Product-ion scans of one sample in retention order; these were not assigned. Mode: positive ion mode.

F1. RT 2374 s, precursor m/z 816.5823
184.055   100
506.458   3
550.368   14
605.710   1
631.608   32
675.597   20
756.686   3
757.607   3
758.674   1
798.688   3

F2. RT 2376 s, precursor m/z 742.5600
184.009   17
599.556   9
600.581   14
601.517   100
602.192   4
683.475   3

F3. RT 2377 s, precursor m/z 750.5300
359.246   14
360.224   24
361.231   19
362.228   5
389.259   7
390.272   67
391.263   100
392.270   59
609.567   25
732.545   35

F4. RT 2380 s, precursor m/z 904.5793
341.250   20
630.496   24
707.545   70
721.624   44
760.520   22
768.770   34
780.905   22
840.677   26
886.541   32
887.750   100

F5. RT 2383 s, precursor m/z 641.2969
249.294   3
267.229   59
340.001   21
570.500   1
584.434   1
585.425   6
622.491   2
624.200   100
624.894   2

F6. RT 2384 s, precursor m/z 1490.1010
706.616   18
732.577   98
733.594   83
758.613   99
759.598   100
773.649   17
784.642   22
785.732   32
968.689   18
969.725   18

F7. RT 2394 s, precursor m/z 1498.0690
690.600   42
706.673   38
707.677   62
732.704   36
758.727   35
766.594   100
791.740   76
792.702   80
793.779   44
808.678   80

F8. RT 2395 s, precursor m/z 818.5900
184.017   100
185.002   18
186.012   5
550.358   5
551.358   9
552.384   4
633.629   15
677.650   3
759.620   3
800.554   3

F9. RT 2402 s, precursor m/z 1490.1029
706.607   12
732.606   87
746.600   13
758.620   100
772.637   15
784.628   20
785.638   8
967.673   6
968.712   8
1431.158   6

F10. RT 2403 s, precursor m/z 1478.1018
720.594   92
732.596   52
734.617   13
746.625   72
758.616   100
760.609   9
772.612   16
929.706   5
941.682   8
1419.195   10

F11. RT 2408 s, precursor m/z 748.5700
184.017   75
185.020   21
186.009   9
359.230   26
364.242   6
388.248   15
390.247   100
390.875   5
607.607   6
730.565   19

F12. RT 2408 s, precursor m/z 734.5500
184.010   100
184.994   29
185.999   12
350.204   1

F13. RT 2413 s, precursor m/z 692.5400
184.042   100
185.020   26
186.009   11
233.146   1
450.293   2
451.291   4
452.305   3
482.348   2
551.549   3
636.453   8

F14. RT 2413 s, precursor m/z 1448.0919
690.588   83
704.622   12
716.616   10
732.625   8
758.609   100
759.295   5
772.663   16
873.652   4
941.682   8
1389.192   7

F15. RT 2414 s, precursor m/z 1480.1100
690.572   61
721.582   51
733.625   68
734.598   46
746.621   45
747.602   79
748.614   46
759.608   57
760.613   46
790.615   100

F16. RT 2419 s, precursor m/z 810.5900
184.009   100
185.025   11
186.014   2
506.304   1
528.292   3
625.553   2
669.582   3

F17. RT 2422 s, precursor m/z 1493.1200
721.710   4
733.635   4
746.632   100
747.627   99
760.631   16
761.720   16
773.648   4
929.704   4
930.698   6
1434.302   5

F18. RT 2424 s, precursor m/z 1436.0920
690.569   84
691.573   2
704.595   12
716.569   8
720.602   7
746.618   100
760.706   14
873.676   5
929.678   9
1377.107   6

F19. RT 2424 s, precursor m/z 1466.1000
720.533   81
732.665   7
733.574   12
734.582   21
746.596   100
747.679   5
759.598   5
760.598   17
929.709   5
1407.146   5

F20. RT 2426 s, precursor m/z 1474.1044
690.583   74
704.588   9
716.606   24
758.619   29
783.751   4
784.618   100
798.658   15
873.719   4
967.697   11
1415.109   7

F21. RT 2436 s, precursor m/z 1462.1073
690.584   38
704.605   8
716.589   100
730.691   15
746.619   93
760.626   14
772.627   44
786.633   7
929.797   9
1403.156   9

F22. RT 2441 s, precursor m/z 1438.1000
690.556   21
691.562   32
692.562   100
706.591   27
732.575   23
746.596   81
747.636   41
748.591   24
760.633   15
1379.088   11

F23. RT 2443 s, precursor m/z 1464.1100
692.652   68
706.637   35
716.566   30
717.764   51
718.626   95
732.615   100
746.622   96
747.634   50
758.638   46
772.713   49

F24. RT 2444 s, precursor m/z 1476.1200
691.579   33
692.571   100
717.589   22
718.579   36
758.599   39
759.588   23
760.584   20
784.611   94
785.633   39
786.613   25

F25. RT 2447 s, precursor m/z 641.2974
249.297   4
267.220   57
339.992   18
529.482   1
584.471   2
585.434   13
622.481   1
624.217   100
624.868   2

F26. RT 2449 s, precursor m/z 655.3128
263.273   4
281.240   63
339.974   19
341.318   2
509.495   4
519.279   1
531.478   2
599.369   6
636.914   2
638.244   100

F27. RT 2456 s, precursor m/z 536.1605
149.044   56
167.054   17
221.083   10
223.062   7
225.041   8
281.049   64
299.060   100
344.974   38
359.026   12
415.033   9

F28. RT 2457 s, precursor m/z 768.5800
184.016   100
185.013   20
186.002   7
527.350   7
528.433   4
585.496   9
625.568   6
626.600   8
627.567   68
709.496   47

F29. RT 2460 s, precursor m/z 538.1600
149.044   76
167.054   22
281.049   53
282.049   29
283.046   64
299.059   92
300.060   42
301.056   100
346.971   36
417.031   66

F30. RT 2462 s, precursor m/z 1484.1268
692.593   67
706.579   10
717.629   12
718.630   30
766.611   24
767.647   15
768.618   9
792.646   100
793.627   9
806.658   12

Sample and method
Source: Homo sapiens
Instrument: LTQ Orbitrap Velos
Preparation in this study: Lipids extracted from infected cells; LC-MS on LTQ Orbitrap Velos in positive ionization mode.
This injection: material: cells; dose: MOI 5; treatment: icSARS-CoV delta ORF6 mutant infection; method: lipidomics, positive ionization, LTQ Orbitrap Velos; time: 48 h post-infection; strain: 2B4
Study: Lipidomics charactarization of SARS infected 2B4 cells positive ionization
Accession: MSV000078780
